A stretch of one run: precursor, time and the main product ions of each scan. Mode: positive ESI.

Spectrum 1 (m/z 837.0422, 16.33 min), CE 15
BEGIN PEAKS
833.412[574]
816.890[305]
803.564[245]
759.576[999]
724.360[287]
715.096[203]
701.348[347]
648.013[257]
626.235[239]
602.277[305]
356.257[257]
333.178[245]
290.083[215]
289.038[317]
276.129[233]
229.069[287]
228.135[317]
194.117[879]
END PEAKS

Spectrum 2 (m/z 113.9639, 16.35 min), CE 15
BEGIN PEAKS
104.998[999]
END PEAKS

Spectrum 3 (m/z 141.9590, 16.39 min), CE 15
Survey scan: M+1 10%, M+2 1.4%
BEGIN PEAKS
115.051[336]
104.008[999]
103.954[188]
102.013[215]
100.958[201]
END PEAKS

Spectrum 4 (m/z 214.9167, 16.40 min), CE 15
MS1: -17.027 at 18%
BEGIN PEAKS
203.142[328]
200.051[295]
198.111[884]
184.079[426]
182.935[442]
178.957[999]
174.974[410]
152.953[338]
150.045[491]
145.968[688]
132.067[950]
131.930[393]
129.880[426]
122.965[375]
120.950[459]
113.963[423]
113.106[262]
106.968[262]
END PEAKS

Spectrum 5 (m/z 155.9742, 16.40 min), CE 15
BEGIN PEAKS
140.033[370]
138.969[628]
131.089[999]
116.059[242]
114.944[242]
114.091[387]
113.968[254]
END PEAKS

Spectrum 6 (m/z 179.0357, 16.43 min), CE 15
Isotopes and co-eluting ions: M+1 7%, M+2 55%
BEGIN PEAKS
172.000[480]
166.144[342]
164.092[536]
160.038[425]
159.916[739]
152.058[332]
138.991[277]
138.964[323]
138.915[240]
122.983[259]
122.947[332]
121.983[231]
120.982[999]
120.955[356]
120.950[293]
111.026[332]
105.955[302]
103.957[831]
END PEAKS

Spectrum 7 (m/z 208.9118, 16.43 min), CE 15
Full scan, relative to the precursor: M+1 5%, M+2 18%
BEGIN PEAKS
194.061[336]
187.886[595]
166.956[999]
158.972[545]
150.957[314]
146.096[517]
142.971[404]
132.913[539]
131.923[270]
122.969[275]
122.963[581]
122.948[337]
120.953[999]
119.088[247]
114.032[281]
113.036[370]
105.957[337]
104.970[460]
END PEAKS

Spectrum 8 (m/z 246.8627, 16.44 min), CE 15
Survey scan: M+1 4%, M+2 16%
BEGIN PEAKS
206.915[443]
189.127[73]
188.908[999]
187.909[62]
182.929[59]
165.911[78]
160.913[218]
158.952[61]
149.905[70]
147.901[106]
145.911[217]
144.918[549]
143.918[110]
142.921[77]
134.911[237]
132.904[93]
118.916[112]
116.920[75]
END PEAKS

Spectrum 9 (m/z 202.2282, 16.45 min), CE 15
BEGIN PEAKS
185.133[530]
185.081[394]
161.982[469]
159.893[484]
147.021[318]
146.937[590]
146.919[878]
146.083[333]
144.870[651]
140.972[288]
124.937[394]
122.940[999]
120.961[257]
116.943[379]
113.963[454]
103.052[333]
102.944[363]
100.949[620]
END PEAKS

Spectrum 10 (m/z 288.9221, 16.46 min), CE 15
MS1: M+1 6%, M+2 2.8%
BEGIN PEAKS
271.891[623]
247.031[835]
233.073[623]
228.894[588]
222.977[658]
206.916[694]
188.904[552]
175.859[505]
173.858[564]
171.877[540]
158.894[694]
156.973[447]
156.890[928]
156.871[752]
151.120[505]
144.868[705]
132.980[588]
128.872[999]
END PEAKS

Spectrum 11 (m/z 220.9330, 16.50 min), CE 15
BEGIN PEAKS
215.202[111]
207.030[250]
189.972[107]
164.094[114]
163.054[111]
162.975[142]
162.908[371]
161.917[97]
160.914[97]
160.910[95]
144.935[125]
140.960[582]
138.965[673]
123.948[90]
122.949[999]
120.955[767]
118.918[170]
103.094[90]
END PEAKS

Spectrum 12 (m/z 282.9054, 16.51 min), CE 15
BEGIN PEAKS
266.254[413]
264.907[586]
244.886[386]
242.032[400]
222.893[559]
200.927[693]
199.066[346]
198.894[466]
196.913[400]
188.234[666]
180.904[320]
178.997[839]
178.904[999]
176.885[533]
170.905[346]
162.909[386]
142.907[386]
111.987[586]
END PEAKS

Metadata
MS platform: Waters SYNAPT G2-S
